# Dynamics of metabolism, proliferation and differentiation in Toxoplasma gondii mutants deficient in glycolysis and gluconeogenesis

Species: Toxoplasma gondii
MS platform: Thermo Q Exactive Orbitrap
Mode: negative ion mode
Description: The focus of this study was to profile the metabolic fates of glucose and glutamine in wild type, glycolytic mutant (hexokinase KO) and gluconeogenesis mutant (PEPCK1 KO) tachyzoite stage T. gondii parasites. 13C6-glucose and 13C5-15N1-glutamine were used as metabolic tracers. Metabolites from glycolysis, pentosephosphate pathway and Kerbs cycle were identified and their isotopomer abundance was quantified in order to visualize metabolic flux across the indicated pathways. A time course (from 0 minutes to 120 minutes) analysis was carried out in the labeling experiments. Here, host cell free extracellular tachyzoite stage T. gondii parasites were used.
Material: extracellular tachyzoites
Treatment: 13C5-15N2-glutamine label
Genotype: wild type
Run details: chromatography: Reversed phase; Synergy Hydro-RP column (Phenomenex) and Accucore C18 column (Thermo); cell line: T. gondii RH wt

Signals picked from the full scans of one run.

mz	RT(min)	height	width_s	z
805.580	15.80	8.4e4	39	-
228.799	15.80	5.9e4	9	-
572.120	15.80	5.1e4	3	-
591.464	15.80	4.3e4	10	-
437.268	15.81	1.2e5	81	-
859.690	15.81	8.7e4	37	-
230.876	15.81	6.6e4	4	-
360.222	15.81	6.3e4	10	-
533.156	15.81	5.5e4	6	-
228.879	15.81	4.1e4	5	-
552.156	15.81	4.1e4	7	-
225.061	15.81	4.1e4	4	-
211.134	15.81	3.9e4	9	-
362.876	15.81	3.7e4	3	-
315.254	15.81	3.5e5	6	1
763.542	15.81	4.6e4	25	-
215.868	15.81	4.2e4	2	-
300.263	15.82	1.6e5	17	-
252.852	15.82	4.2e4	2	-
503.298	15.82	3.9e4	8	-
113.988	15.82	4.1e4	3	-
316.192	15.82	5.8e4	4	-
803.498	15.83	3.8e4	2	-
340.204	15.83	3.4e4	6	-
851.565	15.83	1.1e5	53	-
301.266	15.83	1.1e5	17	-
533.370	15.84	6.6e4	5	-
367.247	15.84	4.3e4	12	-
181.852	15.85	4.9e4	6	-
383.223	15.85	4.3e4	4	-
831.598	15.85	8.7e4	34	-
506.325	15.85	4.0e4	1	-
750.538	15.86	1.9e5	70	-
365.141	15.86	7.5e4	20	-
531.160	15.86	6.3e4	7	-
371.244	15.86	4.9e4	3	-
432.973	15.86	4.7e4	2	-
169.025	15.86	4.5e4	1	-
806.589	15.86	4.5e4	10	-
215.868	15.86	4.3e4	2	-
626.140	15.86	4.0e4	2	-
335.236	15.86	3.5e4	5	-
552.274	15.86	2.4e5	5	1
850.561	15.86	1.8e5	59	-
722.507	15.86	4.6e4	11	-
579.331	15.86	2.7e5	6	-
911.567	15.86	5.8e4	2	-
244.985	15.86	4.0e4	8	-
179.071	15.86	3.5e4	4	-
913.582	15.87	4.4e4	13	-
277.943	15.87	3.7e4	4	-
600.309	15.87	5.0e4	8	-
695.467	15.87	4.2e4	12	-
227.129	15.87	4.0e4	7	-
466.848	15.87	3.4e4	3	-
215.165	15.88	1.9e5	6	-
526.315	15.88	8.3e4	7	-
525.304	15.88	6.2e4	17	-
313.079	15.88	3.7e4	4	-
326.188	15.88	3.6e4	2	-
229.181	15.89	7.6e4	31	-
803.497	15.89	4.5e4	2	-
206.854	15.89	3.9e4	16	-
153.018	15.89	3.5e4	6	-
615.168	15.89	6.6e4	19	-
580.333	15.89	4.5e4	5	-
912.570	15.89	4.1e4	5	-
281.249	15.90	3.7e4	7	-
639.277	15.90	4.0e4	9	-
225.149	15.90	4.2e4	4	-
860.694	15.90	4.2e4	9	-
141.018	15.90	3.9e4	5	-
502.174	15.90	3.8e4	5	-
734.507	15.90	3.7e4	11	-
601.311	15.90	3.7e4	7	-
547.220	15.91	8.3e4	36	1
244.851	15.91	2.2e5	53	-
614.347	15.91	2.0e5	9	-
291.160	15.91	1.9e5	4	1
218.817	15.91	1.6e5	33	-
220.814	15.91	1.5e5	45	-
201.801	15.91	1.4e5	48	-
511.157	15.91	1.2e5	26	1
222.811	15.91	5.1e4	4	-
141.055	15.91	4.5e4	12	-
537.191	15.92	2.2e5	51	1
193.815	15.92	8.3e4	13	-
123.910	15.92	6.9e4	50	-
492.347	15.92	6.2e4	33	-
783.491	15.92	4.4e4	3	-
290.140	15.92	1.4e5	5	-
215.009	15.92	4.5e4	3	-
254.880	15.92	4.4e4	18	-
626.140	15.92	4.1e4	2	-
572.293	15.93	2.2e5	37	1
786.530	15.93	7.7e4	40	-
858.468	15.93	5.4e4	1	-
540.191	15.93	5.2e4	8	-
314.047	15.93	4.3e4	5	-
555.274	15.93	4.1e4	6	-
199.133	15.93	3.7e4	3	-
179.034	15.93	3.6e4	6	-
280.983	15.93	3.5e4	8	-
248.845	15.93	7.5e4	45	-
291.143	15.94	3.6e4	3	-
782.490	15.94	8.5e4	18	-
187.061	15.94	3.9e4	2	-
166.050	15.94	3.9e4	3	-
761.535	15.95	3.1e5	70	-
878.593	15.95	9.0e4	52	-
422.268	15.95	6.8e4	7	-
615.349	15.95	6.6e4	8	-
444.973	15.95	3.8e4	3	-
802.562	15.95	2.1e5	62	-
788.547	15.95	1.1e5	55	1
179.879	15.96	5.2e4	16	-
168.989	15.96	3.9e4	10	-
832.664	15.96	9.1e4	37	-
309.207	15.96	5.8e4	18	-
551.162	15.96	3.6e4	10	-
527.298	15.97	6.8e4	7	-
271.192	15.97	4.6e4	9	-
804.577	15.97	1.6e5	53	-
292.156	15.97	1.2e5	8	-
552.332	15.97	1.2e5	8	-
854.592	15.97	8.6e4	37	-
510.206	15.97	5.7e4	4	-
733.504	15.98	7.9e4	59	-
313.239	15.98	7.0e4	8	-
826.561	15.98	6.4e4	26	1
576.157	15.98	4.4e4	10	-
163.003	15.98	3.7e4	3	-
749.535	15.98	3.8e5	85	-
435.252	15.98	8.0e4	47	-
472.181	15.98	7.2e4	35	-
865.576	15.98	3.9e4	16	-
628.137	15.98	3.7e4	7	-
552.156	15.98	3.7e4	5	-
596.261	15.98	3.5e4	4	-
671.269	15.99	4.9e4	7	-
809.519	15.99	4.2e4	5	-
553.335	15.99	4.1e4	7	-
555.274	15.99	3.9e4	4	-
622.309	15.99	1.7e5	33	-
513.154	15.99	9.1e4	18	-
776.553	15.99	7.9e4	43	-
681.297	15.99	6.6e4	9	-
810.528	15.99	4.9e4	11	-
344.244	15.99	4.8e4	11	-
452.279	16.00	1.9e5	6	-
617.166	16.00	4.8e4	16	-
838.547	16.00	4.3e4	6	-
306.919	16.00	4.1e4	7	-
137.046	16.00	3.5e4	3	-
251.202	16.00	1.4e5	8	-
409.237	16.01	6.0e4	54	-
246.055	16.01	3.9e4	3	-
512.160	16.01	3.5e4	2	-
760.517	16.01	3.6e4	5	-
418.300	16.01	3.5e4	4	-
316.948	16.01	3.5e4	4	-
280.826	16.02	6.3e4	13	-
456.238	16.02	4.8e4	3	-
704.304	16.02	4.2e4	7	-
113.988	16.02	3.9e4	4	-
552.368	16.02	3.4e4	2	-
524.300	16.02	1.9e5	48	-
188.898	16.02	5.8e4	9	-
334.252	16.02	4.5e4	8	-
653.585	16.02	3.5e4	3	-
345.186	16.03	6.0e4	4	-
673.483	16.03	5.5e4	7	-
221.082	16.03	3.7e4	3	-
285.207	16.04	8.6e4	7	-
742.541	16.04	4.1e4	12	-
225.113	16.04	3.6e4	5	-
269.176	16.05	4.3e4	17	-
190.842	16.05	4.2e4	5	-
474.178	16.06	5.9e4	16	-
306.859	16.06	3.7e4	2	-
455.293	16.06	3.5e4	1	-
645.964	16.07	7.1e4	9	-
682.592	16.07	4.0e4	3	-
345.930	16.07	3.6e4	16	-
416.285	16.07	3.6e4	4	-
628.137	16.07	3.6e4	3	-
225.149	16.07	4.0e4	3	-
533.157	16.07	3.9e4	8	-
186.085	16.07	3.8e4	13	-
163.039	16.07	3.7e4	3	-
803.565	16.07	1.2e5	58	-
181.071	16.07	4.1e4	9	-
803.498	16.07	4.0e4	8	-
829.529	16.07	3.9e4	8	-
552.156	16.07	3.5e4	7	-
762.538	16.08	1.5e5	80	-
281.249	16.08	3.6e4	4	-
215.009	16.08	6.2e4	7	-
249.808	16.09	2.3e5	151	-
864.571	16.09	7.7e4	49	-
258.819	16.09	5.2e4	15	-
237.091	16.09	4.6e4	2	-
370.260	16.09	4.4e4	1	-
153.018	16.09	4.1e4	6	-
173.978	16.09	3.9e4	6	-
806.589	16.09	3.9e4	5	-
266.152	16.09	3.9e4	6	-
197.118	16.09	3.6e4	5	-
105.959	16.09	2.8e5	22	-
569.128	16.09	2.4e5	52	-
837.542	16.09	1.0e5	49	-
316.739	16.09	6.7e4	10	-
783.492	16.09	4.0e4	2	-
338.271	16.10	7.2e4	9	-
461.255	16.10	3.9e4	4	-
278.829	16.10	8.0e4	55	-
321.174	16.10	4.1e4	12	-
953.539	16.11	4.3e4	22	-
860.694	16.11	3.6e4	6	-
282.208	16.11	1.3e5	5	-
316.948	16.11	4.7e4	9	-
495.318	16.11	3.7e4	6	-
158.081	16.11	3.6e4	6	-
534.357	16.12	6.8e4	32	-
243.197	16.12	5.3e4	7	-
521.216	16.12	3.8e4	10	-
215.009	16.12	3.6e4	2	-
223.170	16.12	3.9e4	3	-
665.293	16.13	1.1e5	34	-
855.596	16.13	4.2e4	15	-
163.949	16.13	3.8e4	17	-
139.006	16.14	1.5e5	24	-
152.034	16.14	4.7e4	4	-
388.156	16.15	2.0e5	7	-
299.223	16.15	5.7e4	7	-
225.061	16.15	3.7e4	3	-
554.289	16.15	1.0e5	5	1
444.316	16.15	4.6e4	17	-
162.981	16.15	3.6e4	7	-
389.159	16.16	6.2e4	7	-
201.076	16.17	4.0e4	15	-
666.297	16.18	4.8e4	22	-
695.467	16.18	3.6e4	3	-
735.517	16.18	3.6e4	7	-
502.295	16.18	1.8e5	7	1
589.135	16.18	1.0e5	33	-
181.837	16.18	8.7e4	56	-
134.048	16.18	4.4e4	3	-
601.309	16.18	3.8e4	3	-
912.571	16.18	3.7e4	5	-
179.883	16.19	8.5e4	55	-
449.339	16.19	4.5e4	7	-
143.964	16.19	3.9e4	4	-
241.181	16.19	3.6e4	9	-
549.165	16.19	3.4e4	4	-
616.528	16.19	4.2e4	3	-
566.348	16.19	3.5e4	4	-
181.881	16.20	4.5e4	8	-
562.958	16.21	5.1e4	3	-
341.245	16.21	3.6e4	3	-
655.264	16.21	8.2e4	17	-
248.856	16.21	4.4e4	7	-
271.192	16.21	3.4e4	3	-
215.009	16.22	6.9e4	4	-
139.039	16.22	3.8e4	2	-
239.067	16.22	1.4e5	5	-
297.207	16.22	9.3e4	6	-
360.268	16.22	7.8e4	7	-
370.296	16.22	4.4e4	6	-
105.959	16.23	3.0e5	9	-
617.166	16.23	4.1e4	6	-
243.160	16.23	3.8e4	7	-
270.798	16.23	3.7e4	8	-
187.061	16.23	3.7e4	4	-
640.322	16.23	3.5e4	2	-
748.523	16.23	1.4e5	83	-
295.228	16.23	1.1e5	6	-
671.467	16.23	3.9e4	3	-
150.886	16.23	3.5e4	6	-
351.158	16.23	3.4e4	7	-
179.840	16.23	9.9e4	56	-
564.133	16.23	4.4e4	10	-
314.047	16.23	4.2e4	14	-
244.985	16.23	3.9e4	12	-
514.305	16.23	3.8e4	10	-
139.006	16.24	1.8e5	6	-
889.573	16.24	6.8e4	1	-
760.516	16.24	4.4e4	5	-
589.336	16.24	3.7e4	3	-
344.245	16.24	3.6e4	2	-
774.538	16.24	8.8e4	66	-
723.499	16.24	5.0e4	10	-
624.954	16.25	6.0e4	3	-
702.562	16.25	3.8e4	4	-
552.156	16.25	3.4e4	4	-
253.145	16.25	3.6e4	16	-
139.075	16.25	3.4e4	6	-
306.225	16.26	1.9e5	5	-
303.215	16.26	1.1e5	5	-
307.229	16.26	1.0e5	6	1
299.202	16.26	8.5e4	4	-
787.551	16.26	6.6e4	39	-
302.212	16.26	6.3e4	5	-
301.209	16.26	3.9e4	2	-
304.219	16.26	1.8e5	5	-
538.251	16.26	5.4e4	8	-
287.972	16.26	3.9e4	18	-
305.222	16.27	1.9e5	5	-
269.212	16.27	9.9e4	10	-
547.286	16.27	5.5e4	9	-
521.275	16.27	3.9e4	13	-
157.011	16.27	3.6e4	9	-
520.266	16.27	5.4e4	6	-
782.490	16.27	5.2e4	7	-
474.286	16.27	3.4e4	3	-
368.236	16.28	4.7e4	7	-
155.034	16.28	4.0e4	9	-
272.078	16.28	3.5e4	2	-
546.282	16.29	2.4e5	8	-
528.310	16.29	1.1e5	8	-
285.244	16.29	8.8e4	8	-
306.919	16.29	4.8e4	2	-
838.547	16.29	4.2e4	2	-
300.205	16.29	4.1e4	3	-
253.827	16.29	4.1e4	2	-
457.239	16.29	3.8e4	3	-
114.933	16.29	3.6e4	3	-
604.241	16.29	3.5e4	4	-
229.108	16.29	3.4e4	3	-
281.248	16.29	6.7e4	8	-
510.237	16.29	4.4e4	5	-
211.134	16.29	3.7e4	4	-
585.292	16.30	8.0e4	7	-
695.467	16.30	3.7e4	25	-
248.855	16.30	3.5e4	3	-
647.321	16.30	6.2e4	11	-
781.493	16.30	4.0e4	3	-
182.874	16.31	1.3e5	108	-
314.968	16.31	5.3e4	5	-
541.186	16.31	4.4e4	2	-
529.314	16.31	4.2e4	7	-
590.137	16.31	4.2e4	3	-
125.023	16.31	3.8e4	3	-
198.808	16.31	3.7e4	4	-
197.081	16.31	3.8e4	9	-
215.165	16.31	3.7e4	6	-
241.144	16.31	3.6e4	5	-
536.253	16.31	1.5e5	7	1
717.464	16.31	3.9e4	6	-
280.983	16.31	3.8e4	4	-
855.596	16.31	3.5e4	2	-
309.174	16.32	3.6e5	13	1
263.165	16.32	1.0e5	5	-
319.228	16.32	9.6e4	10	-
591.132	16.32	7.9e4	29	-
323.169	16.32	4.7e4	20	-
327.254	16.32	4.6e4	6	-
293.176	16.32	4.6e4	10	-
814.561	16.32	4.3e4	2	-
227.129	16.32	4.0e4	10	-
734.507	16.32	3.6e4	13	-
343.249	16.32	3.6e4	6	-
570.123	16.32	2.9e5	49	1
888.569	16.32	1.7e5	78	-
590.348	16.32	1.3e5	12	1
311.223	16.32	5.9e4	18	-
803.497	16.32	3.6e4	2	-
168.988	16.33	5.8e4	7	-
167.034	16.33	3.4e4	4	-
153.868	16.33	4.8e4	2	-
604.241	16.33	3.6e4	2	-
626.557	16.34	5.9e4	13	-
614.269	16.34	4.2e4	3	-
113.988	16.34	3.8e4	2	-
153.018	16.34	3.7e4	6	-
473.283	16.34	8.5e4	55	-
312.971	16.34	5.9e4	4	-
360.974	16.34	3.5e4	2	-
380.160	16.35	4.5e4	8	-
879.596	16.35	4.0e4	6	-
304.862	16.35	3.4e4	5	-
115.920	16.35	3.5e5	13	-
170.943	16.35	4.1e4	10	-
314.168	16.35	5.4e4	2	-
225.149	16.35	3.9e4	2	-
140.034	16.35	3.7e4	7	-
262.840	16.36	2.2e5	5	-
313.175	16.36	9.3e4	30	-
268.831	16.36	6.6e4	6	-
264.837	16.36	3.8e5	5	-
601.309	16.36	5.4e4	7	-
275.169	16.37	6.9e4	14	-
614.347	16.37	4.9e4	2	-
235.161	16.37	4.6e4	2	-
781.493	16.37	3.8e4	4	-
255.233	16.37	3.7e4	8	-
828.575	16.37	4.2e4	6	-
115.920	16.38	3.6e5	2	-
313.165	16.38	2.1e5	30	-
247.170	16.38	1.2e5	4	-
